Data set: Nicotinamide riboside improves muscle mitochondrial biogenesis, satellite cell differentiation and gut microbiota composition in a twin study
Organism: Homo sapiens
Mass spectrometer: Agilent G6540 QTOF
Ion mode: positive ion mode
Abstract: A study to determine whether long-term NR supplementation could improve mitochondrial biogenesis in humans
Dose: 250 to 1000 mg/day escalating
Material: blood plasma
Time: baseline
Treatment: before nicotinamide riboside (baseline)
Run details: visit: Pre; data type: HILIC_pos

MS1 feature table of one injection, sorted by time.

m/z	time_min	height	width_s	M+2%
242.222	1.59	6.2e2	13	-
136.050	1.59	5.4e2	23	-
358.091	1.59	5.4e2	6	-
567.224	1.59	4.8e2	4	-
365.342	1.59	4.6e2	9	-
408.331	1.59	4.3e2	4	-
350.291	1.59	4.1e2	5	-
672.528	1.59	4.0e2	10	-
497.422	1.61	9.2e2	13	-
370.208	1.61	5.5e2	3	-
148.112	1.61	4.6e2	10	-
656.343	1.62	9.1e2	4	-
464.284	1.62	5.3e2	4	-
213.145	1.62	4.0e2	8	-
678.326	1.63	1.2e3	4	-
466.293	1.63	9.7e2	3	-
585.224	1.63	5.5e2	8	-
295.106	1.63	5.3e2	4	-
540.367	1.63	5.0e2	5	-
708.497	1.63	4.0e2	20	-
181.169	1.63	3.7e2	15	-
112.050	1.64	1.8e3	3	-
279.130	1.64	1.7e3	4	-
301.188	1.64	1.4e3	3	-
454.331	1.64	1.0e3	5	-
481.314	1.64	6.6e2	4	-
290.283	1.64	5.1e2	12	-
157.169	1.64	4.0e2	10	-
584.332	1.65	6.0e2	5	-
174.127	1.65	3.9e2	9	-
243.207	1.66	5.5e2	7	-
645.494	1.66	4.5e2	6	-
354.338	1.66	4.5e2	6	-
359.125	1.66	4.4e2	6	-
312.326	1.67	1.4e3	12	-
312.157	1.67	7.8e2	13	-
299.142	1.67	7.3e2	11	-
266.222	1.67	7.1e2	16	-
440.382	1.67	5.2e2	10	-
252.206	1.67	4.8e2	8	-
